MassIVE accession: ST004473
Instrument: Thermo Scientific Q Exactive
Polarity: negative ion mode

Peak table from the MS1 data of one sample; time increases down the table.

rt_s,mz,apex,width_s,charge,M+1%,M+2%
1058,412.883,1.0e5,5,-,-,-
1058,299.006,9.0e4,13,-,-,-
1058,140.982,7.5e4,5,-,-,-
1058,176.044,7.3e4,26,-,-,-
1058,312.914,7.1e4,7,-,-,-
1058,328.901,6.4e4,6,-,-,-
1058,506.832,5.4e4,3,-,-,-
1058,156.928,5.3e4,11,-,-,-
1058,93.046,5.3e4,3,-,-,-
1058,141.053,5.2e4,6,-,-,-
1058,141.091,5.1e4,3,-,-,-
1058,222.943,4.9e4,5,-,-,-
1058,165.041,4.5e4,5,-,-,-
1058,142.075,1.7e5,6,-,-,-
1058,97.000,1.4e5,6,-,-,-
1058,326.909,1.3e5,7,-,-,-
1058,262.929,8.0e4,9,-,-,-
1058,140.988,7.9e4,4,-,-,-
1058,347.886,7.1e4,7,-,-,-
1058,264.953,5.9e4,6,-,-,-
1058,287.969,5.1e4,7,-,-,-
1058,138.999,4.9e4,9,-,-,-
1058,283.029,4.4e4,8,-,-,-
1058,258.047,4.4e4,10,-,-,-
1059,400.868,2.3e5,8,-,-,-
1059,198.966,1.7e5,14,-,-,-
1059,206.950,1.6e5,13,-,-,-
1059,164.978,1.1e5,8,-,-,-
1059,310.878,8.5e4,9,-,-,-
1059,330.880,7.1e4,7,-,-,-
1059,203.033,6.1e4,5,-,-,-
1059,378.886,6.0e4,9,-,-,-
1059,440.886,5.7e4,5,-,-,-
1059,140.840,4.2e4,6,-,-,-
1060,76.970,3.2e5,7,-,-,-
1060,98.975,3.1e5,9,-,-,-
1060,247.106,7.4e4,9,-,-,-
1060,177.987,4.6e4,13,-,-,-
1060,166.957,3.9e4,13,-,-,-
1060,268.924,3.7e5,9,-,-,-
1060,334.896,3.4e5,9,-,-,-
1060,306.919,2.2e5,10,-,-,-
1060,181.088,1.3e5,10,-,-,-
1060,182.989,1.2e5,16,-,-,-
1060,238.958,6.1e4,6,-,-,-
1061,201.020,2.0e5,23,-,-,-
1061,264.908,1.2e5,15,-,-,-
1061,204.913,1.2e5,13,-,-,-
1061,202.953,1.1e5,9,-,-,-
1061,244.906,1.1e5,9,-,-,-
1061,206.975,8.4e4,7,-,-,-
1061,346.912,7.1e4,6,-,-,-
1061,283.023,5.9e4,11,-,-,-
1061,342.896,5.7e4,6,-,-,-
1061,320.914,5.5e4,14,-,-,-
1061,350.870,4.7e4,6,-,-,-
1061,205.066,4.6e4,6,-,-,-
1061,272.922,1.6e5,11,-,-,-
1061,276.950,8.2e4,6,-,-,-
1061,180.977,8.1e4,8,-,-,-
1061,256.996,5.7e4,16,-,-,-
1061,370.873,4.3e4,7,-,-,-
1061,417.322,4.2e4,7,-,-,-
1061,376.865,3.6e4,6,-,-,-
1062,96.960,1.4e5,7,-,-,-
1062,278.932,9.4e4,10,-,-,-
1062,389.291,7.9e4,19,-,-,-
1062,114.980,6.1e4,9,-,-,-
1062,224.916,1.7e5,19,-,-,-
1062,113.024,6.7e4,13,-,-,-
1062,122.968,4.8e4,14,-,-,-
1063,214.940,7.8e4,19,-,-,-
1063,254.961,7.6e4,23,-,-,-
1063,143.999,4.8e4,9,-,-,-
1063,82.003,3.9e4,8,-,-,-
1064,115.076,3.5e5,3,-,-,-
1064,130.060,2.0e5,30,-,-,-
1064,78.981,7.0e4,3,-,-,-
1064,198.937,6.1e4,11,-,-,-
1064,179.049,5.3e4,5,-,-,-
1064,200.945,4.1e4,8,-,-,-
1064,96.939,2.1e5,9,-,-,-
1064,180.952,7.1e4,30,-,-,-
1064,352.006,4.8e4,26,-,-,-
1065,166.014,3.8e4,5,-,-,-
1065,112.052,2.6e5,3,-,-,-
1065,98.975,1.8e5,10,-,-,-
1066,97.000,2.3e5,11,-,-,-
1066,96.960,1.8e5,4,-,-,-
1066,95.010,1.1e5,13,-,-,-
1066,178.963,8.1e4,24,-,-,-
1066,222.915,6.4e4,6,-,-,-
1066,179.049,4.9e4,15,-,-,-
1066,114.936,4.7e4,33,-,-,-
1066,123.902,3.5e4,33,-,-,-
1067,159.009,5.5e4,23,-,-,-
1067,196.929,4.7e4,20,-,-,-
1067,178.897,4.3e4,5,-,-,-
1067,241.217,3.4e4,12,-,-,-
1067,145.087,3.4e4,8,-,-,-
1067,134.973,3.0e5,26,-,-,-
1067,96.939,2.2e5,7,-,-,-
1067,94.951,1.0e5,7,-,-,-
1067,78.937,7.6e4,7,-,-,-
1068,112.052,2.3e5,5,-,-,-
1068,91.030,4.8e4,5,-,-,-
1069,136.962,7.3e4,32,-,-,-
1071,96.939,2.0e5,6,-,-,-
1071,92.034,2.0e5,87,-,-,-
1071,99.038,1.4e5,7,-,-,-
1071,158.944,7.0e4,16,-,-,-
1071,96.985,6.2e4,17,-,-,-
1072,97.000,2.4e5,5,-,-,-
1072,98.974,1.5e5,10,-,-,-
1073,140.998,6.7e4,11,-,-,-
1074,118.952,1.3e5,29,-,-,-
1074,94.951,1.1e5,4,-,-,-
1074,145.971,4.2e4,22,-,-,-
1075,140.993,3.4e4,5,-,-,-
1076,244.963,3.6e4,3,-,-,-
1077,97.000,2.5e5,12,-,-,-
1081,95.010,1.2e5,14,-,-,-
1082,112.052,2.4e5,16,-,-,-
1082,267.094,1.6e5,16,-,-,-
1082,94.951,1.2e5,16,-,-,-
1082,365.052,9.1e4,62,-,-,-
1083,145.042,2.2e5,3,-,-,-
1083,235.079,7.6e4,18,-,-,-
1083,91.030,6.4e4,14,-,-,-
1084,96.939,2.8e5,17,-,-,-
1084,229.081,1.9e5,18,-,-,-
1084,173.032,1.3e5,14,-,-,-
1084,230.076,2.1e5,17,-,-,-
1084,78.937,9.3e4,22,-,-,-
1084,110.072,4.6e4,23,-,-,-
1084,301.051,4.1e4,17,-,-,-
1085,178.060,2.8e5,20,-,-,-
1085,309.105,8.9e4,15,-,-,-
1085,337.111,6.0e4,14,-,-,-
1085,291.055,4.2e4,17,-,-,-
1085,369.042,3.8e4,20,-,-,-
1086,347.060,8.6e4,23,-,-,-
1086,341.192,8.0e4,17,-,-,-
1086,375.067,4.2e4,25,-,-,-
1086,181.059,3.4e4,20,-,-,-
1086,185.091,3.7e5,18,-,-,-
1086,293.064,2.2e5,26,1,9,-
1086,243.075,1.1e5,21,-,-,-
1086,239.040,8.8e4,16,-,-,-
1086,93.046,7.7e4,26,-,-,-
1086,333.066,3.8e4,15,-,-,-
1087,265.057,3.8e5,22,-,-,-
1087,173.031,1.5e5,22,-,-,-
1087,241.086,1.1e5,32,-,-,-
1087,313.186,8.1e4,18,-,-,-
1087,256.111,7.8e4,16,-,-,-
1087,257.087,4.2e4,16,-,-,-
1087,277.090,8.2e4,20,-,-,-
1088,156.078,3.3e5,23,1,8,-
1089,112.052,2.1e5,3,-,-,-
1089,96.960,2.1e5,30,-,-,-
1089,174.101,1.8e5,23,-,-,-
1090,141.069,8.2e4,4,-,-,-
1090,154.941,5.1e4,23,-,-,-
1090,147.102,9.2e4,20,-,-,-
1091,132.086,2.1e5,24,-,-,-
1092,140.964,3.0e5,5,-,-,-
1092,271.081,2.2e5,25,1,8,-
1092,91.030,9.0e4,7,-,-,-
1092,131.035,7.3e4,7,-,-,-
1092,147.105,4.0e4,21,-,-,-
1092,97.000,2.8e5,8,-,-,-
1092,145.154,2.4e5,4,-,-,-
1092,173.177,1.4e5,4,-,-,-
1092,155.065,1.1e5,20,-,-,-
1093,141.071,3.2e5,4,-,-,-
1093,96.985,6.9e4,19,-,-,-
1093,96.939,2.6e5,7,-,-,-
1093,156.998,1.7e5,56,-,-,-
1093,78.981,9.2e4,21,-,-,-
1093,391.041,3.7e4,28,-,-,-
1094,217.058,5.9e4,29,-,-,-
1094,385.016,4.9e4,31,-,-,-
1096,78.936,7.4e4,4,-,-,-
1096,97.000,2.8e5,4,-,-,-
1096,98.974,1.7e5,14,-,-,-
1096,78.981,9.1e4,4,-,-,-
1097,186.125,1.3e5,17,-,-,-
1097,131.036,4.5e4,6,-,-,-
1097,140.964,2.7e5,4,-,-,-
1097,145.042,1.7e5,7,-,-,-
1097,173.032,1.0e5,4,-,-,-
1098,145.155,1.6e5,5,-,-,-
1098,173.178,9.8e4,5,-,-,-
1099,78.981,9.1e4,4,-,-,-
1100,95.010,1.2e5,8,-,-,-
1102,96.985,7.0e4,11,-,-,-
1103,141.070,2.5e5,15,-,-,-
1104,155.065,6.6e4,3,-,-,-
1104,98.974,1.5e5,6,-,-,-
1104,91.030,8.7e4,13,-,-,-
1105,94.951,1.3e5,20,-,-,-
1105,145.042,1.2e5,4,-,-,-
1105,141.071,1.0e5,3,-,-,-
1105,78.936,9.5e4,20,-,-,-
1105,155.066,6.9e4,5,-,-,-
1107,145.042,8.9e4,8,-,-,-
1108,98.974,1.6e5,10,-,-,-
1108,97.000,2.9e5,11,-,-,-
1108,96.960,1.8e5,5,-,-,-
1108,95.010,1.2e5,20,-,-,-
1108,78.981,9.4e4,15,-,-,-
1109,173.033,4.2e4,4,-,-,-
1110,96.985,6.2e4,4,-,-,-
1110,278.001,1.1e5,47,-,-,-
1110,130.041,4.3e4,42,-,-,-
1111,247.990,5.2e4,34,-,-,-
1112,96.985,6.7e4,13,-,-,-
1113,96.960,2.0e5,9,-,-,-
1114,140.964,1.8e5,5,-,-,-
1116,98.974,1.3e5,3,-,-,-
1116,94.952,9.6e4,9,-,-,-
1116,78.937,7.3e4,9,-,-,-
1116,99.008,4.5e4,6,-,-,-
1116,154.941,4.1e4,8,-,-,-
1117,97.000,2.8e5,6,-,-,-
1117,155.066,6.0e4,15,-,-,-
1118,145.043,6.0e4,8,-,-,-
1119,98.974,1.5e5,15,-,-,-
1120,313.931,1.6e5,30,-,-,-
1120,141.071,1.7e5,13,-,-,-
1121,78.982,8.5e4,15,-,-,-
1123,145.043,4.6e4,5,-,-,-
1124,140.964,1.7e5,7,-,-,-
1124,94.951,1.2e5,7,-,-,-
1124,78.937,8.7e4,7,-,-,-
1125,96.960,1.8e5,3,-,-,-
1125,155.065,5.5e4,4,-,-,-
1127,145.155,3.5e4,16,-,-,-
1130,97.000,2.6e5,7,-,-,-
1130,155.066,5.0e4,8,-,-,-
1130,96.939,2.1e5,4,-,-,-
1131,91.030,1.3e5,16,-,-,-
1131,122.025,4.4e4,3,-,-,-
1132,98.974,1.5e5,6,-,-,-
1133,96.960,2.0e5,10,-,-,-
1133,91.030,1.2e5,3,-,-,-
1135,96.985,7.3e4,7,-,-,-
1136,122.025,4.4e4,4,-,-,-
1136,91.030,1.5e5,2,-,-,-
1138,98.974,1.2e5,2,-,-,-
